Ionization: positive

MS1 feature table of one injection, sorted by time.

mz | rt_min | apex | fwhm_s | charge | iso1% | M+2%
326.173 | 2.43 | 3.3e3 | 2 | 2 | 44 | -
420.708 | 2.43 | 5.5e3 | 2 | 2 | 27 | -
160.074 | 2.43 | 3.3e3 | 2 | - | - | -
283.175 | 2.44 | 1.8e4 | 2 | - | - | -
533.865 | 2.44 | 4.6e3 | 2 | - | - | -
667.076 | 2.44 | 3.9e3 | 2 | - | - | -
534.066 | 2.44 | 3.8e3 | 2 | - | - | -
533.667 | 2.44 | 3.7e3 | 2 | - | - | -
321.131 | 2.44 | 3.7e3 | 1 | - | - | -
300.200 | 2.44 | 3.2e3 | 3 | - | - | -
362.636 | 2.44 | 2.1e4 | 2 | 2 | 33 | -
381.609 | 2.44 | 6.6e3 | 2 | 2 | 33 | -
513.266 | 2.44 | 5.8e3 | 2 | - | - | -
167.548 | 2.44 | 4.6e3 | 67 | - | - | -
373.623 | 2.44 | 4.2e3 | 2 | 2 | 34 | -
558.290 | 2.44 | 3.4e3 | 3 | - | - | -
354.646 | 2.44 | 3.2e3 | 2 | 2 | 53 | -
341.629 | 2.44 | 3.1e3 | 2 | - | - | -
586.289 | 2.44 | 2.9e3 | 2 | 2 | 59 | -
220.132 | 2.45 | 1.9e4 | 2 | 1 | 13 | -
504.936 | 2.45 | 1.7e4 | 2 | 3 | 72 | -
529.790 | 2.45 | 1.3e4 | 2 | 2 | 50 | -
155.152 | 2.45 | 1.2e4 | 2 | - | - | -
571.298 | 2.45 | 4.5e3 | 2 | 3 | 85 | -
517.302 | 2.45 | 4.4e3 | 2 | - | - | -
756.896 | 2.45 | 3.1e3 | 2 | 2 | 82 | -
316.212 | 2.45 | 1.6e4 | 2 | 1 | 19 | -
622.311 | 2.46 | 4.0e3 | 3 | 2 | 58 | -
418.196 | 2.46 | 3.3e3 | 2 | - | - | -
437.728 | 2.46 | 3.3e3 | 3 | 2 | 55 | -
548.285 | 2.47 | 2.1e4 | 2 | 3 | 50 | -
560.599 | 2.47 | 5.5e3 | 2 | 3 | 81 | -
420.702 | 2.47 | 4.5e3 | 3 | 2 | 42 | -
821.415 | 2.47 | 3.4e3 | 2 | 1 | 49 | -
326.799 | 2.47 | 3.3e3 | 2 | 3 | 53 | -
470.721 | 2.48 | 8.1e3 | 2 | 2 | 47 | -
420.955 | 2.48 | 4.8e3 | 3 | - | - | -
491.757 | 2.48 | 3.6e3 | 2 | 2 | 49 | -
198.938 | 2.48 | 3.1e3 | 3 | - | - | -
424.895 | 2.49 | 3.2e3 | 2 | - | - | -
147.034 | 2.49 | 3.0e3 | 18 | - | - | -
384.770 | 2.49 | 1.5e4 | 2 | 2 | 44 | -
477.562 | 2.49 | 6.1e3 | 2 | 3 | 74 | -
768.536 | 2.49 | 3.7e3 | 2 | 1 | 46 | -
256.849 | 2.49 | 3.7e3 | 2 | 3 | 68 | -
213.984 | 2.49 | 3.3e3 | 3 | - | - | -
481.247 | 2.49 | 3.0e3 | 2 | - | - | -
520.242 | 2.50 | 1.8e4 | 3 | 3 | 82 | -
174.021 | 2.50 | 1.4e4 | 3 | - | - | -
760.883 | 2.50 | 1.4e4 | 3 | 2 | 85 | -
505.263 | 2.50 | 1.2e4 | 3 | 3 | 78 | -
268.656 | 2.50 | 5.1e3 | 2 | - | - | -
176.553 | 2.50 | 4.5e3 | 126 | - | - | -
514.913 | 2.50 | 3.8e3 | 3 | 3 | 90 | -
533.226 | 2.50 | 3.6e3 | 2 | - | - | -
274.965 | 2.50 | 2.9e3 | 28 | - | - | -
779.854 | 2.50 | 6.1e3 | 2 | 2 | 73 | -
771.870 | 2.50 | 4.6e3 | 3 | 2 | 74 | -
222.147 | 2.50 | 3.6e3 | 2 | - | - | -
507.595 | 2.50 | 3.1e3 | 3 | 3 | 74 | -
305.700 | 2.51 | 3.8e3 | 4 | 2 | 35 | -
344.181 | 2.51 | 3.4e3 | 2 | - | - | -
350.835 | 2.52 | 7.6e3 | 3 | - | - | -
429.251 | 2.52 | 6.7e3 | 2 | - | - | -
229.143 | 2.52 | 3.6e3 | 7 | - | - | -
167.011 | 2.52 | 1.6e4 | 115 | - | - | -
585.374 | 2.52 | 1.1e4 | 2 | - | - | -
120.080 | 2.52 | 5.1e3 | 2 | - | - | -
293.191 | 2.52 | 3.7e3 | 2 | - | - | -
443.573 | 2.52 | 3.0e3 | 2 | 3 | 82 | -
597.306 | 2.52 | 3.0e3 | 2 | 3 | 91 | -
523.231 | 2.53 | 9.9e3 | 2 | 3 | 69 | -
392.678 | 2.53 | 9.0e3 | 2 | 2 | 38 | -
765.369 | 2.53 | 8.0e3 | 2 | 2 | 81 | -
392.928 | 2.53 | 6.5e3 | 2 | - | - | -
528.268 | 2.54 | 4.3e3 | 3 | 1 | 40 | -
437.754 | 2.54 | 3.3e3 | 2 | 2 | 67 | -
560.256 | 2.54 | 9.2e3 | 2 | 3 | 69 | -
560.588 | 2.54 | 7.0e3 | 3 | - | - | -
396.870 | 2.54 | 6.3e3 | 2 | 3 | 63 | -
264.181 | 2.54 | 4.8e3 | 2 | - | - | -
784.354 | 2.54 | 3.5e3 | 1 | 3 | 91 | -
628.329 | 2.54 | 3.0e3 | 2 | 2 | 50 | -
572.902 | 2.54 | 3.0e3 | 2 | 3 | 60 | -
130.158 | 2.55 | 1.9e4 | 2 | 1 | 9 | -
588.776 | 2.55 | 8.2e3 | 2 | 2 | 40 | -
588.526 | 2.55 | 7.4e3 | 2 | 2 | 80 | -
820.901 | 2.55 | 6.7e3 | 2 | 2 | 96 | -
588.037 | 2.55 | 3.0e3 | 2 | - | - | -
327.200 | 2.56 | 2.1e4 | 2 | 1 | 16 | 4
344.227 | 2.56 | 1.5e4 | 2 | 1 | 15 | -
365.156 | 2.56 | 4.0e3 | 2 | - | - | -
585.298 | 2.56 | 4.0e3 | 2 | - | - | -
653.326 | 2.57 | 1.5e4 | 2 | 1 | 30 | -
346.140 | 2.57 | 8.6e3 | 3 | 2 | 31 | -
637.309 | 2.57 | 5.1e3 | 3 | 3 | 107 | -
644.634 | 2.57 | 5.0e3 | 2 | 3 | 94 | -
372.220 | 2.57 | 3.0e3 | 3 | 2 | 42 | -
526.294 | 2.58 | 1.1e4 | 2 | - | - | -
692.849 | 2.58 | 2.8e3 | 2 | 2 | 73 | -
526.045 | 2.58 | 1.1e4 | 2 | 2 | 70 | -
358.199 | 2.58 | 6.0e3 | 2 | - | - | -
472.288 | 2.58 | 5.0e3 | 3 | 2 | 57 | -
421.241 | 2.58 | 3.7e3 | 2 | - | - | -
169.042 | 2.58 | 3.1e3 | 2 | - | - | -
118.121 | 2.59 | 4.8e3 | 13 | - | - | -
471.594 | 2.59 | 3.3e3 | 2 | 3 | 78 | -
246.170 | 2.59 | 1.0e4 | 3 | - | - | -
583.277 | 2.59 | 4.9e3 | 2 | - | - | -
660.918 | 2.60 | 2.5e4 | 2 | - | - | -
770.736 | 2.60 | 2.4e4 | 2 | - | - | -
660.627 | 2.60 | 2.2e4 | 2 | - | - | -
771.067 | 2.60 | 1.6e4 | 2 | - | - | -
791.910 | 2.60 | 1.1e4 | 2 | 3 | 128 | -
660.491 | 2.60 | 9.6e3 | 2 | - | - | -
578.557 | 2.60 | 8.8e3 | 3 | - | - | -
679.494 | 2.60 | 8.0e3 | 3 | - | - | -
924.680 | 2.60 | 7.6e3 | 2 | - | - | -
678.784 | 2.60 | 5.6e3 | 2 | 1 | 33 | -
771.402 | 2.60 | 5.0e3 | 2 | - | - | -
777.058 | 2.60 | 4.8e3 | 2 | - | - | -
925.078 | 2.60 | 4.5e3 | 2 | - | - | -
993.109 | 2.60 | 4.5e3 | 2 | - | - | -
791.739 | 2.60 | 4.5e3 | 3 | 1 | 73 | -
452.729 | 2.60 | 4.1e3 | 3 | - | - | -
840.743 | 2.60 | 4.0e3 | 2 | 3 | 80 | -
715.936 | 2.60 | 3.8e3 | 2 | - | - | -
712.230 | 2.60 | 3.0e3 | 3 | - | - | -
695.360 | 2.60 | 3.0e3 | 3 | - | - | -
925.279 | 2.60 | 3.0e3 | 2 | - | - | -
652.452 | 2.60 | 2.9e3 | 2 | - | - | -
621.573 | 2.61 | 2.6e4 | 2 | - | - | -
993.503 | 2.61 | 2.1e4 | 2 | - | - | -
770.568 | 2.61 | 2.1e4 | 2 | 3 | 97 | -
679.067 | 2.61 | 1.9e4 | 2 | - | - | -
993.705 | 2.61 | 1.9e4 | 2 | - | - | -
827.754 | 2.61 | 1.8e4 | 2 | - | - | -
661.059 | 2.61 | 1.8e4 | 2 | - | - | -
679.213 | 2.61 | 1.6e4 | 2 | - | - | -
828.761 | 2.61 | 1.6e4 | 2 | - | - | -
834.412 | 2.61 | 1.5e4 | 2 | 3 | 76 | -
678.928 | 2.61 | 1.5e4 | 2 | - | - | -
993.301 | 2.61 | 1.4e4 | 3 | 1 | 31 | -
578.311 | 2.61 | 1.4e4 | 3 | - | - | -
792.078 | 2.61 | 1.4e4 | 2 | 3 | 75 | -
679.355 | 2.61 | 1.4e4 | 2 | - | - | -
993.904 | 2.61 | 1.3e4 | 3 | - | - | -
715.499 | 2.61 | 1.2e4 | 2 | - | - | -
715.360 | 2.61 | 1.2e4 | 2 | - | - | -
578.430 | 2.61 | 1.2e4 | 2 | - | - | -
834.248 | 2.61 | 1.1e4 | 2 | 3 | 132 | -
621.071 | 2.61 | 1.1e4 | 3 | 1 | 17 | -
578.183 | 2.61 | 1.1e4 | 2 | - | - | -
661.205 | 2.61 | 1.0e4 | 3 | - | - | -
715.644 | 2.61 | 9.3e3 | 2 | - | - | -
715.213 | 2.61 | 8.2e3 | 2 | - | - | -
994.104 | 2.61 | 8.1e3 | 2 | - | - | -
594.314 | 2.61 | 7.8e3 | 2 | - | - | -
770.400 | 2.61 | 7.8e3 | 2 | 1 | 67 | -
679.501 | 2.61 | 7.4e3 | 3 | - | - | -
670.922 | 2.61 | 7.2e3 | 2 | - | - | -
661.346 | 2.61 | 6.8e3 | 2 | - | - | -
594.436 | 2.61 | 6.7e3 | 3 | - | - | -
671.067 | 2.61 | 6.7e3 | 2 | - | - | -
715.791 | 2.61 | 6.6e3 | 2 | - | - | -
924.878 | 2.61 | 6.3e3 | 2 | - | - | -
670.779 | 2.61 | 6.1e3 | 2 | - | - | -
578.677 | 2.61 | 6.0e3 | 3 | - | - | -
782.575 | 2.61 | 5.9e3 | 2 | - | - | -
594.562 | 2.61 | 5.0e3 | 2 | - | - | -
594.185 | 2.61 | 5.0e3 | 2 | 2 | 58 | -
924.483 | 2.61 | 4.8e3 | 2 | - | - | -
305.155 | 2.61 | 4.7e3 | 2 | - | - | -
671.209 | 2.61 | 4.6e3 | 3 | - | - | -
578.056 | 2.61 | 4.6e3 | 2 | - | - | -
642.339 | 2.61 | 4.6e3 | 3 | - | - | -
694.930 | 2.61 | 4.6e3 | 2 | - | - | -
782.410 | 2.61 | 4.6e3 | 2 | 3 | 99 | -
834.078 | 2.61 | 4.5e3 | 3 | - | - | -
695.068 | 2.61 | 4.0e3 | 2 | - | - | -
950.288 | 2.61 | 3.9e3 | 2 | - | - | -
695.221 | 2.61 | 3.9e3 | 2 | - | - | -
776.887 | 2.61 | 3.8e3 | 2 | 3 | 125 | -
711.798 | 2.61 | 3.7e3 | 2 | - | - | -
798.400 | 2.61 | 3.7e3 | 2 | - | - | -
619.321 | 2.61 | 3.6e3 | 3 | - | - | -
619.196 | 2.61 | 3.6e3 | 3 | - | - | -
712.086 | 2.61 | 3.6e3 | 2 | - | - | -
619.066 | 2.61 | 3.5e3 | 3 | - | - | -
950.088 | 2.61 | 3.4e3 | 2 | - | - | -
671.346 | 2.61 | 3.3e3 | 2 | - | - | -
745.799 | 2.61 | 3.2e3 | 2 | - | - | -
587.183 | 2.61 | 3.2e3 | 2 | - | - | -
840.570 | 2.61 | 3.1e3 | 2 | 3 | 150 | -
707.647 | 2.61 | 3.1e3 | 3 | - | - | -
694.785 | 2.61 | 3.0e3 | 2 | - | - | -
749.724 | 2.61 | 3.0e3 | 2 | - | - | -
207.148 | 2.61 | 1.7e4 | 2 | 1 | 12 | -
448.190 | 2.61 | 1.6e4 | 2 | 3 | 68 | -
621.819 | 2.61 | 8.1e3 | 3 | - | - | -
642.481 | 2.61 | 5.7e3 | 2 | - | - | -
671.778 | 2.61 | 5.4e3 | 2 | 2 | 64 | -
749.391 | 2.61 | 5.2e3 | 2 | - | - | -
642.623 | 2.61 | 5.1e3 | 2 | - | - | -
749.226 | 2.61 | 5.0e3 | 2 | 3 | 105 | -
950.489 | 2.61 | 4.8e3 | 2 | - | - | -
818.420 | 2.61 | 4.0e3 | 2 | 3 | 143 | -
642.765 | 2.61 | 3.9e3 | 3 | - | - | -
782.912 | 2.61 | 3.8e3 | 2 | - | - | -
831.751 | 2.61 | 3.7e3 | 3 | 3 | 90 | -
621.951 | 2.61 | 3.6e3 | 3 | - | - | -
562.296 | 2.61 | 3.3e3 | 2 | - | - | -
587.310 | 2.61 | 3.0e3 | 1 | - | - | -
261.795 | 2.62 | 8.3e3 | 3 | - | - | -
702.074 | 2.62 | 4.8e3 | 2 | - | - | -
395.193 | 2.62 | 4.5e3 | 2 | - | - | -
460.837 | 2.62 | 3.6e3 | 3 | 3 | 76 | -
573.760 | 2.62 | 3.6e3 | 2 | - | - | -
701.785 | 2.62 | 3.4e3 | 2 | - | - | -
392.186 | 2.62 | 1.9e4 | 2 | 2 | 36 | -
373.212 | 2.62 | 1.4e4 | 2 | 2 | 39 | -
520.704 | 2.62 | 1.2e4 | 2 | - | - | -
650.384 | 2.62 | 8.9e3 | 2 | 2 | 47 | -
384.202 | 2.62 | 7.0e3 | 2 | - | - | -
701.933 | 2.62 | 4.8e3 | 3 | - | - | -
599.352 | 2.62 | 3.4e3 | 2 | - | - | -
702.215 | 2.62 | 3.2e3 | 2 | - | - | -
403.176 | 2.62 | 3.1e3 | 2 | - | - | -
520.505 | 2.63 | 1.6e4 | 2 | - | - | -
520.306 | 2.63 | 1.2e4 | 2 | - | - | -
574.498 | 2.63 | 1.0e4 | 2 | - | - | -
442.590 | 2.63 | 9.8e3 | 2 | 3 | 74 | -
574.696 | 2.63 | 7.6e3 | 2 | - | - | -
650.129 | 2.63 | 7.2e3 | 2 | 2 | 101 | -
520.905 | 2.63 | 6.2e3 | 2 | - | - | -
574.297 | 2.63 | 6.0e3 | 2 | - | - | -
498.781 | 2.63 | 5.0e3 | 2 | - | - | -
574.893 | 2.63 | 4.6e3 | 2 | - | - | -
336.243 | 2.63 | 4.6e3 | 2 | - | - | -
498.528 | 2.63 | 4.4e3 | 2 | 2 | 57 | -
456.848 | 2.63 | 3.9e3 | 2 | - | - | -
664.367 | 2.63 | 3.1e3 | 2 | 3 | 101 | -
177.136 | 2.63 | 2.9e3 | 5 | - | - | -
343.234 | 2.63 | 4.4e3 | 2 | 2 | 41 | -
717.864 | 2.63 | 3.8e3 | 3 | - | - | -
456.648 | 2.63 | 3.4e3 | 2 | - | - | -
718.113 | 2.63 | 3.1e3 | 2 | - | - | -
523.073 | 2.63 | 2.9e3 | 2 | - | - | -
677.353 | 2.64 | 5.6e3 | 2 | - | - | -
677.491 | 2.64 | 5.6e3 | 2 | - | - | -
677.640 | 2.64 | 5.2e3 | 2 | - | - | -
790.240 | 2.64 | 4.6e3 | 2 | - | - | -
592.934 | 2.64 | 3.7e3 | 2 | - | - | -
285.203 | 2.64 | 3.6e3 | 2 | - | - | -
790.075 | 2.64 | 3.3e3 | 2 | 3 | 107 | -
593.063 | 2.64 | 3.1e3 | 2 | - | - | -
677.779 | 2.64 | 3.9e3 | 2 | - | - | -
190.089 | 2.65 | 5.2e3 | 2 | - | - | -
177.139 | 2.65 | 2.9e3 | 5 | - | - | -
388.253 | 2.66 | 2.3e4 | 2 | 1 | 16 | -
371.225 | 2.66 | 1.3e4 | 2 | 1 | 19 | -
495.094 | 2.66 | 4.0e3 | 3 | 3 | 66 | -
409.179 | 2.66 | 3.4e3 | 1 | - | - | -
594.508 | 2.66 | 3.4e3 | 2 | - | - | -
494.922 | 2.66 | 2.9e3 | 2 | 2 | 92 | -
593.905 | 2.67 | 1.3e4 | 2 | - | - | -
519.768 | 2.67 | 1.2e4 | 3 | 2 | 56 | -
594.107 | 2.67 | 1.1e4 | 2 | - | - | -
593.706 | 2.67 | 7.3e3 | 2 | 1 | 17 | -
594.305 | 2.67 | 6.7e3 | 2 | - | - | -
386.872 | 2.67 | 5.8e3 | 2 | - | - | -
742.130 | 2.67 | 4.5e3 | 2 | 2 | 52 | -
495.259 | 2.67 | 4.4e3 | 3 | - | - | -
359.493 | 2.67 | 4.0e3 | 2 | 3 | 51 | -
362.239 | 2.67 | 3.0e3 | 3 | - | - | -
667.092 | 2.67 | 1.2e4 | 2 | 2 | 46 | -
599.387 | 2.67 | 5.0e3 | 2 | - | - | -
169.042 | 2.67 | 3.4e3 | 2 | - | - | -
706.368 | 2.67 | 3.2e3 | 3 | - | - | -
494.022 | 2.67 | 3.1e3 | 3 | 2 | 67 | -
706.081 | 2.67 | 3.1e3 | 3 | - | - | -
728.207 | 2.67 | 3.0e3 | 3 | - | - | -
236.070 | 2.67 | 3.0e3 | 23 | - | - | -
699.355 | 2.68 | 1.2e4 | 2 | - | - | -
687.320 | 2.68 | 9.3e3 | 2 | 2 | 70 | -
519.762 | 2.68 | 9.1e3 | 3 | 2 | 71 | -
666.844 | 2.68 | 8.0e3 | 2 | 2 | 106 | -
699.858 | 2.68 | 4.9e3 | 2 | - | - | -
126.989 | 2.68 | 3.7e3 | 5 | - | - | -
728.042 | 2.68 | 3.2e3 | 3 | 3 | 89 | -
699.102 | 2.68 | 8.2e3 | 2 | 2 | 104 | -
215.122 | 2.69 | 7.3e3 | 3 | - | - | -
377.145 | 2.69 | 4.3e3 | 2 | - | - | -
336.190 | 2.69 | 3.7e3 | 3 | - | - | -
543.615 | 2.69 | 2.3e4 | 2 | 3 | 85 | -
328.157 | 2.69 | 1.0e4 | 2 | 2 | 36 | -
417.453 | 2.69 | 6.5e3 | 2 | 2 | 43 | -
219.108 | 2.69 | 5.5e3 | 2 | - | - | -
450.497 | 2.69 | 5.5e3 | 3 | - | - | -
450.247 | 2.69 | 5.4e3 | 3 | - | - | -
556.264 | 2.69 | 4.3e3 | 2 | 3 | 83 | -
814.919 | 2.69 | 3.7e3 | 2 | 2 | 74 | -
683.020 | 2.69 | 3.2e3 | 2 | 3 | 111 | -
450.755 | 2.69 | 2.9e3 | 3 | - | - | -
147.090 | 2.70 | 1.1e4 | 4 | 1 | 12 | -
417.699 | 2.70 | 4.6e3 | 3 | - | - | -
829.996 | 2.70 | 3.6e3 | 2 | 1 | 70 | -
174.054 | 2.70 | 3.0e3 | 3 | - | - | -
306.144 | 2.70 | 2.8e3 | 2 | - | - | -
787.372 | 2.70 | 9.3e3 | 2 | 2 | 58 | -
766.959 | 2.70 | 8.0e3 | 3 | - | - | -
830.399 | 2.70 | 7.5e3 | 3 | - | - | -
787.120 | 2.70 | 6.8e3 | 2 | 2 | 127 | -
830.600 | 2.70 | 6.7e3 | 3 | - | - | -
830.198 | 2.70 | 6.6e3 | 2 | - | - | -
630.098 | 2.70 | 6.4e3 | 2 | - | - | -
792.987 | 2.70 | 5.1e3 | 2 | - | - | -
767.164 | 2.70 | 4.5e3 | 3 | - | - | -
541.281 | 2.70 | 4.1e3 | 4 | 2 | 60 | -
958.451 | 2.70 | 4.0e3 | 3 | - | - | -
774.151 | 2.70 | 4.0e3 | 3 | - | - | -
763.564 | 2.70 | 4.0e3 | 2 | - | - | -
629.895 | 2.70 | 3.8e3 | 2 | - | - | -
630.512 | 2.70 | 3.6e3 | 2 | - | - | -
763.177 | 2.70 | 3.5e3 | 2 | - | - | -
638.809 | 2.70 | 3.2e3 | 2 | 3 | 112 | -
797.107 | 2.70 | 3.1e3 | 1 | - | - | -
758.573 | 2.71 | 2.6e4 | 2 | 1 | 77 | -
948.965 | 2.71 | 1.9e4 | 2 | - | - | -
766.562 | 2.71 | 1.8e4 | 2 | - | - | -
766.358 | 2.71 | 1.5e4 | 2 | 1 | 17 | -
766.764 | 2.71 | 1.3e4 | 3 | - | - | -
947.962 | 2.71 | 1.1e4 | 2 | - | - | -
957.948 | 2.71 | 7.7e3 | 2 | - | - | -
766.965 | 2.71 | 7.6e3 | 3 | - | - | -
793.379 | 2.71 | 6.1e3 | 3 | - | - | -
957.696 | 2.71 | 5.9e3 | 2 | 2 | 111 | -
793.183 | 2.71 | 5.9e3 | 3 | - | - | -
766.161 | 2.71 | 5.4e3 | 2 | - | - | -
393.756 | 2.71 | 5.1e3 | 2 | - | - | -
638.971 | 2.71 | 4.3e3 | 2 | - | - | -
793.586 | 2.71 | 4.3e3 | 3 | - | - | -
763.366 | 2.71 | 4.0e3 | 2 | - | - | -
774.351 | 2.71 | 3.5e3 | 2 | - | - | -
773.948 | 2.71 | 3.4e3 | 2 | - | - | -
991.478 | 2.71 | 3.2e3 | 3 | - | - | -
493.785 | 2.71 | 3.1e3 | 2 | - | - | -
953.955 | 2.71 | 3.1e3 | 2 | - | - | -
915.447 | 2.71 | 3.0e3 | 2 | - | - | -
830.793 | 2.71 | 3.7e3 | 3 | - | - | -
755.366 | 2.71 | 3.1e3 | 3 | - | - | -
953.701 | 2.71 | 3.0e3 | 2 | 2 | 97 | -
486.422 | 2.72 | 5.0e3 | 3 | 3 | 135 | -
526.290 | 2.72 | 3.7e3 | 3 | - | - | -
749.374 | 2.72 | 1.5e4 | 2 | 2 | 47 | -
583.699 | 2.72 | 9.0e3 | 2 | - | - | -
749.123 | 2.72 | 9.0e3 | 2 | 2 | 131 | -
486.582 | 2.72 | 8.7e3 | 2 | - | - | -
583.499 | 2.72 | 6.9e3 | 2 | - | - | -
583.901 | 2.72 | 6.7e3 | 2 | - | - | -
584.101 | 2.72 | 4.9e3 | 2 | - | - | -
640.327 | 2.72 | 4.5e3 | 3 | 2 | 72 | -
486.917 | 2.72 | 3.7e3 | 2 | - | - | -
755.575 | 2.72 | 3.5e3 | 2 | - | - | -
729.626 | 2.72 | 3.0e3 | 2 | - | - | -
255.945 | 2.73 | 1.2e4 | 3 | - | - | -
516.308 | 2.73 | 5.7e3 | 3 | - | - | -
457.785 | 2.73 | 3.8e3 | 3 | - | - | -
736.163 | 2.73 | 3.0e3 | 2 | - | - | -
737.393 | 2.73 | 1.3e4 | 2 | 2 | 70 | -
504.582 | 2.73 | 8.8e3 | 4 | 3 | 74 | -
622.796 | 2.73 | 4.3e3 | 2 | 2 | 88 | -
378.692 | 2.73 | 4.2e3 | 2 | - | - | -
553.291 | 2.73 | 3.9e3 | 2 | - | - | -
735.964 | 2.73 | 2.9e3 | 2 | - | - | -
378.937 | 2.74 | 3.0e3 | 2 | - | - | -
637.312 | 2.74 | 1.3e4 | 3 | 3 | 104 | -
478.986 | 2.74 | 8.4e3 | 2 | - | - | -
487.723 | 2.74 | 6.8e3 | 2 | 2 | 61 | -
649.960 | 2.74 | 3.1e3 | 3 | - | - | -
538.534 | 2.75 | 2.0e4 | 2 | 2 | 90 | -
431.228 | 2.75 | 7.1e3 | 2 | - | - | -
487.973 | 2.75 | 6.4e3 | 2 | 2 | 31 | -
506.269 | 2.75 | 4.8e3 | 3 | 2 | 52 | -
400.583 | 2.75 | 4.3e3 | 2 | 3 | 59 | -
538.784 | 2.75 | 2.5e4 | 2 | 2 | 34 | -
415.253 | 2.75 | 9.1e3 | 2 | - | - | -
431.027 | 2.75 | 7.6e3 | 3 | - | - | -
431.427 | 2.75 | 5.5e3 | 2 | - | - | -
717.707 | 2.75 | 5.2e3 | 2 | 3 | 101 | -
506.520 | 2.75 | 3.5e3 | 2 | - | - | -
548.265 | 2.75 | 2.9e3 | 3 | 2 | 48 | -
694.862 | 2.75 | 2.9e3 | 2 | 2 | 85 | -
300.198 | 2.76 | 1.1e4 | 3 | 2 | 40 | -
263.138 | 2.76 | 4.3e3 | 2 | - | - | -
343.128 | 2.76 | 8.9e3 | 2 | - | - | -
514.802 | 2.76 | 4.8e3 | 2 | 2 | 62 | -
656.830 | 2.76 | 4.0e3 | 2 | 2 | 99 | -
526.265 | 2.76 | 3.8e3 | 2 | - | - | -
343.536 | 2.77 | 1.0e4 | 3 | 3 | 81 | -
